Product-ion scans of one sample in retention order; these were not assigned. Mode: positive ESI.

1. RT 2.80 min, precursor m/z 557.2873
(266.1129, 100)
(244.1295, 68)
(335.1703, 58)
(407.2263, 35)
(235.0806, 25)
(363.1626, 22)
(267.1114, 20)
(183.0744, 19)
(245.1135, 18)
(310.1700, 16)
(377.2122, 16)
(349.1915, 15)
(314.1709, 14)
(129.1019, 13)
(557.2861, 13)
(207.0886, 13)
(429.2451, 13)
(126.0559, 13)
(238.1146, 13)
(226.1231, 12)
(127.0849, 12)
(425.2396, 12)
(461.2239, 12)
(473.7578, 12)
(457.7646, 11)
(155.0845, 11)
(409.2348, 11)
(304.1409, 11)
(409.7184, 11)
(332.1338, 10)
(332.6805, 10)
(195.1110, 9)
(52.0334, 9)
(198.0842, 9)
(424.7349, 9)
(410.7158, 9)

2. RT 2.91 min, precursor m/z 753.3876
(753.3859, 100)
(568.3073, 87)
(569.3074, 49)
(448.2628, 37)
(283.1407, 36)
(335.1722, 33)
(735.3790, 32)
(736.3792, 31)
(365.2159, 25)
(266.1139, 25)
(363.1682, 25)
(493.2695, 24)
(471.2525, 24)
(476.2471, 20)
(607.3210, 20)
(272.0365, 19)
(533.2698, 18)
(363.2359, 18)
(177.0494, 16)
(155.0845, 16)
(700.3769, 16)
(289.0457, 16)
(378.1429, 16)
(186.0676, 15)
(562.3904, 15)
(263.1332, 14)
(381.2003, 14)
(167.1142, 14)
(183.0752, 14)
(238.1194, 14)
(341.1932, 14)
(374.1948, 14)
(494.3492, 14)
(325.1346, 13)
(334.1758, 13)
(626.3609, 13)

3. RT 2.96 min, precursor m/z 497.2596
(244.1273, 100)
(177.0649, 67)
(195.1126, 58)
(409.2281, 52)
(360.7050, 50)
(312.1802, 49)
(274.1174, 43)
(410.2344, 40)
(380.2262, 37)
(129.1036, 33)
(477.2866, 30)
(409.7302, 27)
(178.0721, 27)
(126.0549, 26)
(227.1054, 26)
(381.2274, 26)
(312.6830, 26)
(361.1987, 25)
(266.1031, 22)
(180.0744, 21)
(361.2209, 21)
(186.1237, 19)
(299.1642, 19)
(246.1311, 18)
(131.1087, 18)
(187.8046, 17)
(312.7207, 17)
(147.1259, 17)
(95.0490, 17)
(377.1660, 17)
(156.1207, 16)
(264.1600, 16)
(397.2790, 16)
(101.0680, 16)
(109.0748, 16)
(189.0981, 16)

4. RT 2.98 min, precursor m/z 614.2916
(438.2316, 100)
(341.1809, 91)
(244.1273, 73)
(195.1147, 53)
(439.2367, 31)
(407.2296, 27)
(614.2886, 26)
(126.0534, 24)
(342.1843, 21)
(504.2771, 21)
(274.1197, 19)
(310.1730, 18)
(149.0711, 15)
(213.1234, 14)
(177.0648, 14)
(147.0778, 14)
(152.0776, 11)
(245.1344, 10)
(98.0669, 10)
(246.1216, 9)
(183.1480, 9)
(440.2437, 9)
(277.1404, 9)
(245.0768, 7)
(217.0872, 7)
(129.1051, 7)
(180.0763, 7)
(323.1699, 6)
(421.1989, 6)
(127.0562, 6)
(274.2841, 6)
(505.2781, 6)
(284.1527, 6)
(101.0660, 5)
(392.2194, 5)
(86.0973, 5)

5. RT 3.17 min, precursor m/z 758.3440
(758.3430, 100)
(630.2863, 17)
(226.0959, 16)
(741.3013, 15)
(471.1971, 14)
(132.1053, 13)
(407.2283, 13)
(399.1751, 12)
(430.1702, 12)
(456.6609, 12)
(246.1797, 12)
(411.1470, 12)
(592.6866, 12)
(480.2373, 12)
(310.2086, 11)
(352.1007, 11)
(177.0919, 11)
(258.1201, 11)
(435.2690, 11)
(642.6000, 11)
(689.8083, 11)
(217.1149, 11)
(189.0898, 11)
(601.7177, 11)
(698.8547, 11)
(699.2647, 10)
(135.0022, 10)
(159.0729, 10)
(453.1332, 10)
(623.3550, 10)
(361.1856, 10)
(448.6924, 10)
(725.3566, 10)
(341.1091, 10)
(345.1819, 10)
(421.2084, 10)

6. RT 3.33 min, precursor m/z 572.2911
(229.1536, 100)
(245.0759, 34)
(230.1570, 21)
(167.1137, 18)
(181.0596, 18)
(164.0684, 15)
(328.1961, 15)
(227.0615, 14)
(217.0804, 14)
(434.1292, 14)
(172.0569, 14)
(183.1130, 14)
(120.0856, 14)
(200.0670, 14)
(300.1621, 13)
(101.0600, 13)
(212.1031, 13)
(282.0789, 13)
(228.1301, 13)
(254.1533, 13)
(438.2062, 13)
(284.2097, 13)
(328.2275, 12)
(344.1440, 12)
(183.1522, 12)
(378.1897, 12)
(570.2378, 12)
(58.9714, 12)
(115.0870, 12)
(241.0972, 12)
(242.1417, 12)
(305.0206, 12)
(363.1643, 12)
(367.9648, 12)
(279.1817, 12)
(191.0357, 11)

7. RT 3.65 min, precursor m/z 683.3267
(229.1530, 100)
(337.1104, 20)
(292.1534, 19)
(245.0830, 17)
(574.2003, 17)
(169.1358, 17)
(136.0783, 16)
(223.1107, 15)
(176.1170, 15)
(203.1283, 15)
(182.0251, 15)
(579.7010, 14)
(266.1150, 14)
(551.0493, 14)
(120.0856, 14)
(280.1523, 14)
(389.2109, 14)
(129.1019, 13)
(409.1742, 13)
(259.0860, 13)
(173.0949, 13)
(460.2063, 13)
(680.3540, 13)
(121.0482, 13)
(155.0568, 13)
(603.2887, 12)
(241.0724, 12)
(240.1350, 12)
(300.1826, 12)
(411.1590, 12)
(485.1681, 12)
(594.9875, 12)
(683.3284, 12)
(195.1102, 12)
(412.2077, 12)
(451.2182, 12)

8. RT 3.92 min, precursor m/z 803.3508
(229.1526, 100)
(230.1518, 20)
(583.2342, 14)
(472.2032, 12)
(215.1481, 11)
(201.1285, 9)
(559.2335, 9)
(547.2762, 9)
(797.3264, 9)
(628.6672, 9)
(221.7736, 9)
(437.1665, 9)
(203.1097, 8)
(309.6802, 8)
(789.3508, 8)
(226.9068, 8)
(788.3625, 8)
(443.2351, 8)
(116.0701, 8)
(753.3446, 8)
(494.2172, 7)
(459.2049, 7)
(683.1729, 7)
(299.1711, 7)
(359.1146, 7)
(475.1842, 7)
(546.8112, 7)
(569.2825, 7)
(579.0840, 7)
(328.2248, 7)
(530.2156, 7)
(122.0672, 7)
(225.1166, 7)
(323.1021, 7)
(665.1746, 7)
(681.3607, 7)

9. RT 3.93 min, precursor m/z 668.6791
(215.1392, 100)
(204.0896, 35)
(126.0519, 24)
(216.1422, 15)
(229.1589, 15)
(450.2097, 14)
(638.3188, 14)
(239.7472, 13)
(326.1825, 13)
(524.1794, 13)
(467.0938, 13)
(502.2397, 13)
(556.8138, 13)
(143.1195, 12)
(431.1439, 12)
(138.0567, 12)
(249.1205, 12)
(457.2619, 12)
(536.1810, 12)
(84.0821, 12)
(120.0720, 12)
(213.1176, 12)
(364.1576, 12)
(383.1855, 12)
(403.1608, 11)
(573.9338, 11)
(464.1597, 11)
(168.0647, 11)
(221.1139, 11)
(548.2719, 11)
(645.5869, 11)
(183.1077, 11)
(400.1608, 11)
(227.1044, 11)
(617.7400, 11)
(303.2283, 10)

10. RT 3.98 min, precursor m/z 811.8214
(229.1531, 100)
(811.8174, 25)
(798.3069, 14)
(531.2302, 10)
(230.1573, 10)
(46.9501, 9)
(559.2392, 9)
(658.3323, 8)
(201.1172, 8)
(520.7079, 8)
(410.1843, 8)
(410.1279, 8)
(457.6725, 7)
(698.6657, 7)
(724.6609, 7)
(133.0575, 7)
(554.2227, 7)
(717.3959, 7)
(724.0563, 7)
(433.1730, 7)
(757.3384, 7)
(342.0975, 7)
(793.8812, 7)
(689.1456, 7)
(215.1393, 7)
(328.2126, 7)
(207.0639, 7)
(216.0851, 7)
(443.2392, 7)
(228.8611, 6)
(231.1637, 6)
(634.3272, 6)
(676.2848, 6)
(219.8476, 6)
(332.1587, 6)
(400.2165, 6)

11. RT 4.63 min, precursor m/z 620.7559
(241.1095, 100)
(86.0964, 96)
(486.2591, 95)
(271.0736, 88)
(227.1792, 85)
(351.1836, 83)
(368.0333, 83)
(511.8411, 81)
(431.2717, 78)
(165.1037, 75)
(324.2321, 75)
(462.1487, 74)
(569.1478, 73)
(120.0799, 70)
(329.1655, 69)
(344.0304, 69)
(467.9146, 69)
(599.3428, 69)
(613.7137, 69)
(478.0614, 68)
(512.3359, 68)
(202.0768, 67)
(221.1818, 67)
(500.2367, 67)
(517.1393, 65)
(136.0714, 64)
(337.0932, 64)
(372.9156, 64)
(593.9988, 63)
(217.0826, 62)
(438.0229, 60)
(234.1230, 59)
(257.0294, 59)
(341.1751, 59)
(473.2144, 59)
(332.9017, 57)

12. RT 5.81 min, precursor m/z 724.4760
(437.1917, 100)
(438.1938, 30)
(439.2032, 14)
(438.2726, 5)
(437.3171, 4)
(157.1332, 4)
(310.2624, 4)
(405.0068, 4)
(396.2136, 4)
(563.1973, 4)
(397.2154, 4)
(130.0637, 4)
(230.1432, 4)
(503.8937, 4)
(381.0829, 3)
(86.0954, 3)
(298.2089, 3)
(136.0807, 3)
(265.1268, 3)
(645.3644, 3)
(130.9607, 3)
(243.8894, 3)
(291.6813, 3)
(347.3717, 3)
(139.8986, 3)
(421.2451, 3)
(434.1291, 3)
(556.0023, 3)
(321.1468, 3)
(412.7326, 3)
(348.1836, 3)
(496.8057, 3)
(237.0338, 3)
(544.9392, 3)
(120.0812, 3)
(371.3434, 3)

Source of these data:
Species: Homo sapiens
Acquired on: maXis
Preparation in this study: Sputum thawed, extracted with ethyl acetate/methanol or ethanol, diluted in methanol with ampicillin standard; UPLC Kinetex C18 column, 0.1% formic acid water/acetonitrile gradient, Bruker maXis impact qTOF.
Material: sputum
Method: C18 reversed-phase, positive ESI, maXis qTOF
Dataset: Cross Sectional CF Sputum Samples
MassIVE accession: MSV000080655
